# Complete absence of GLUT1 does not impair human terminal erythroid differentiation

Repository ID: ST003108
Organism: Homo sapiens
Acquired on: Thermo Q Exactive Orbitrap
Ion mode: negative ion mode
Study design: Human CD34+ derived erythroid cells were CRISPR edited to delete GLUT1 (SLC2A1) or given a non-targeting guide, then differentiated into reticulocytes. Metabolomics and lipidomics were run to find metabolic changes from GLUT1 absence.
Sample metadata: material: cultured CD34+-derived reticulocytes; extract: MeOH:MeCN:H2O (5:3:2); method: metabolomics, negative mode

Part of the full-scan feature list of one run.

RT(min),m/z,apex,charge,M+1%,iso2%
0.47,227.165,1.5e3,-,-,-
0.47,238.885,1.5e3,-,-,-
0.47,90.932,1.5e3,-,-,-
0.47,141.070,1.4e3,-,-,-
0.48,134.972,7.2e3,-,-,-
0.48,85.003,1.7e3,-,-,-
0.48,91.028,1.5e3,-,-,-
0.48,156.942,1.4e3,-,-,-
0.48,123.007,3.1e3,-,-,-
0.48,163.022,1.7e3,-,-,-
0.49,364.026,6.1e4,-,-,-
0.49,685.096,5.0e4,-,-,-
0.49,216.853,1.6e4,-,-,-
0.49,150.001,2.2e3,-,-,-
0.50,128.034,6.7e4,-,-,-
0.50,96.968,2.5e4,-,-,-
0.50,358.018,1.7e4,-,-,-
0.50,629.986,1.4e4,-,-,-
0.50,388.037,5.7e3,-,-,-
0.51,641.132,6.2e4,1,31,-
0.51,360.971,4.4e4,-,-,-
0.51,682.040,3.8e4,1,16,-
0.51,196.061,3.1e4,-,-,-
0.51,346.867,2.4e4,-,-,-
0.51,552.893,2.4e4,-,-,-
0.51,849.039,2.4e4,-,-,-
0.51,326.060,1.4e4,-,-,-
0.51,625.148,1.3e4,-,-,-
0.51,294.993,1.0e4,-,-,-
0.51,86.023,9.0e3,-,-,-
0.51,929.075,8.7e3,-,-,-
0.51,438.914,8.6e3,-,-,-
0.51,324.918,7.3e3,-,-,-
0.51,314.078,6.9e3,-,-,-
0.51,444.069,6.5e3,-,-,-
0.51,311.050,4.1e3,-,-,-
0.51,388.944,6.5e4,-,-,-
0.51,771.947,5.1e4,1,21,-
0.51,488.044,4.0e4,-,-,-
0.51,827.058,2.5e4,-,-,-
0.51,570.037,2.0e4,-,-,-
0.51,78.956,2.0e4,-,-,-
0.51,596.086,1.8e4,-,-,-
0.51,601.009,1.7e4,-,-,-
0.51,626.930,1.6e4,-,-,-
0.51,396.993,1.3e4,-,-,-
0.51,688.046,1.3e4,-,-,-
0.51,587.979,1.2e4,-,-,-
0.51,266.900,1.2e4,-,-,-
0.51,424.009,1.1e4,-,-,-
0.51,200.993,1.0e4,-,-,-
0.51,534.071,9.9e3,-,-,-
0.51,210.539,9.2e3,-,-,-
0.51,196.975,9.2e3,-,-,-
0.51,573.963,8.6e3,-,-,-
0.51,644.074,8.6e3,-,-,-
0.51,137.023,8.3e3,-,-,-
0.51,390.115,7.8e3,-,-,-
0.51,362.084,7.1e3,-,-,-
0.51,106.531,6.0e3,-,-,-
0.51,639.128,5.9e3,-,-,-
0.51,136.039,5.8e3,-,-,-
0.51,645.014,4.7e3,-,-,-
0.51,177.985,3.8e3,-,-,-
0.51,72.639,3.6e3,-,-,-
0.52,440.011,2.6e4,-,-,-
0.52,743.071,2.6e4,-,-,-
0.52,561.908,2.3e4,-,-,-
0.52,877.104,2.2e4,-,-,-
0.52,438.082,1.6e4,-,-,-
0.52,380.015,1.6e4,-,-,-
0.52,845.984,1.3e4,-,-,-
0.52,563.903,9.8e3,-,-,-
0.52,793.927,8.3e3,-,-,-
0.52,376.099,6.2e3,-,-,-
0.53,450.945,7.2e4,-,-,-
0.53,146.044,5.6e4,-,-,-
0.53,128.526,5.3e4,-,-,-
0.53,368.999,4.6e4,-,-,-
0.53,284.911,4.5e4,-,-,-
0.53,309.506,3.2e4,-,-,-
0.53,226.996,3.1e4,-,-,-
0.53,292.945,2.6e4,-,-,-
0.53,113.023,2.6e4,-,-,-
0.53,175.024,2.6e4,-,-,-
0.53,568.009,2.5e4,-,-,-
0.53,434.006,2.3e4,-,-,-
0.53,540.977,2.3e4,-,-,-
0.53,594.004,2.2e4,-,-,-
0.53,219.011,2.0e4,-,-,-
0.53,289.010,1.7e4,-,-,-
0.53,136.963,1.5e4,-,-,-
0.53,196.884,1.4e4,-,-,-
0.53,206.967,1.3e4,-,-,-
0.53,872.034,1.3e4,-,-,-
0.53,213.063,1.1e4,-,-,-
0.53,150.521,1.0e4,-,-,-
0.53,217.015,1.0e4,-,-,-
0.53,512.898,1.0e4,-,-,-
0.53,514.038,1.0e4,-,-,-
0.53,432.933,9.8e3,-,-,-
0.53,107.520,9.1e3,-,-,-
0.53,100.932,8.0e3,-,-,-
0.53,225.025,7.8e3,-,-,-
0.53,154.050,6.7e3,-,-,-
0.53,478.960,6.5e3,-,-,-
0.53,152.533,6.2e3,-,-,-
0.53,170.045,6.1e3,-,-,-
0.53,99.007,5.6e3,-,-,-
0.53,199.133,5.2e3,-,-,-
0.53,827.869,5.1e3,-,-,-
0.53,106.039,4.3e3,-,-,-
0.53,436.955,4.5e4,-,-,-
0.53,377.012,3.7e4,-,-,-
0.53,399.046,3.5e4,-,-,-
0.53,248.934,3.0e4,-,-,-
0.53,290.967,2.9e4,-,-,-
0.53,306.066,2.5e4,-,-,-
0.53,387.035,2.4e4,-,-,-
0.53,384.901,2.3e4,-,-,-
0.53,288.987,2.0e4,-,-,-
0.53,184.954,2.0e4,-,-,-
0.53,386.095,1.6e4,-,-,-
0.53,323.028,1.6e4,-,-,-
0.53,148.963,1.5e4,-,-,-
0.53,582.108,1.5e4,-,-,-
0.53,678.984,1.4e4,-,-,-
0.53,268.916,1.3e4,-,-,-
0.53,296.498,1.2e4,2,48,-
0.53,116.948,1.2e4,-,-,-
0.53,122.984,1.2e4,-,-,-
0.53,308.955,1.2e4,-,-,-
0.53,213.001,1.2e4,-,-,-
0.53,583.017,1.1e4,-,-,-
0.53,204.944,1.1e4,-,-,-
0.53,615.013,1.1e4,-,-,-
0.53,384.998,1.0e4,-,-,-
0.53,262.076,1.0e4,-,-,-
0.53,294.940,9.3e3,-,-,-
0.53,773.197,9.2e3,-,-,-
0.53,472.926,7.6e3,-,-,-
0.53,215.043,6.1e3,-,-,-
0.53,135.044,5.7e3,-,-,-
0.53,188.544,5.5e3,-,-,-
0.53,250.932,5.0e3,-,-,-
0.53,197.064,4.4e3,-,-,-
0.54,338.066,5.6e4,1,14,-
0.54,709.114,4.9e4,1,25,17
0.54,372.984,4.3e4,-,-,-
0.54,580.092,4.3e4,1,17,-
0.54,620.020,3.3e4,1,17,-
0.54,482.961,3.2e4,-,-,-
0.54,202.949,2.1e4,-,-,-
0.54,306.960,2.0e4,-,-,-
0.54,176.925,1.9e4,-,-,-
0.54,691.981,1.8e4,-,-,-
0.54,526.998,1.5e4,-,-,-
0.54,284.949,1.3e4,-,-,-
0.54,766.018,1.0e4,-,-,-
0.54,744.074,1.0e4,-,-,-
0.54,520.054,9.3e3,-,-,-
0.54,494.046,9.0e3,-,-,-
0.54,198.040,8.7e3,-,-,-
0.54,438.966,8.2e3,-,-,-
0.54,148.990,7.3e3,-,-,-
0.54,458.937,5.1e3,-,-,-
0.55,490.059,5.2e4,1,13,-
0.55,524.981,4.0e4,-,-,-
0.55,359.005,3.6e4,-,-,-
0.55,344.917,3.4e4,-,-,-
0.55,157.086,2.2e4,-,-,-
0.55,158.024,2.0e4,-,-,-
0.55,158.958,7.5e3,-,-,-
0.55,138.969,6.7e3,-,-,-
0.55,315.075,5.4e3,-,-,-
0.55,261.072,7.3e4,-,-,-
0.55,613.139,4.6e4,1,26,-
0.55,275.008,4.1e4,-,-,-
0.55,387.000,2.9e4,-,-,-
0.55,280.450,2.9e4,-,-,-
0.55,445.015,2.4e4,-,-,-
0.55,370.978,2.3e4,-,-,-
0.55,536.068,1.5e4,-,-,-
0.55,166.039,1.5e4,-,-,-
0.55,196.922,1.3e4,-,-,-
0.55,391.032,1.2e4,-,-,-
0.55,224.027,1.1e4,-,-,-
0.55,352.968,9.1e3,-,-,-
0.55,726.032,7.1e3,-,-,-
0.56,604.070,5.6e4,-,-,-
0.56,566.051,4.5e4,1,32,-
0.56,521.983,3.4e4,-,-,-
0.56,216.919,3.1e4,-,-,-
0.56,434.950,3.1e4,-,-,-
0.56,326.979,2.9e4,-,-,-
0.56,442.017,2.8e4,-,-,-
0.56,200.952,2.4e4,-,-,-
0.56,149.008,2.3e4,-,-,-
0.56,599.018,1.7e4,-,-,-
0.56,182.996,1.7e4,-,-,-
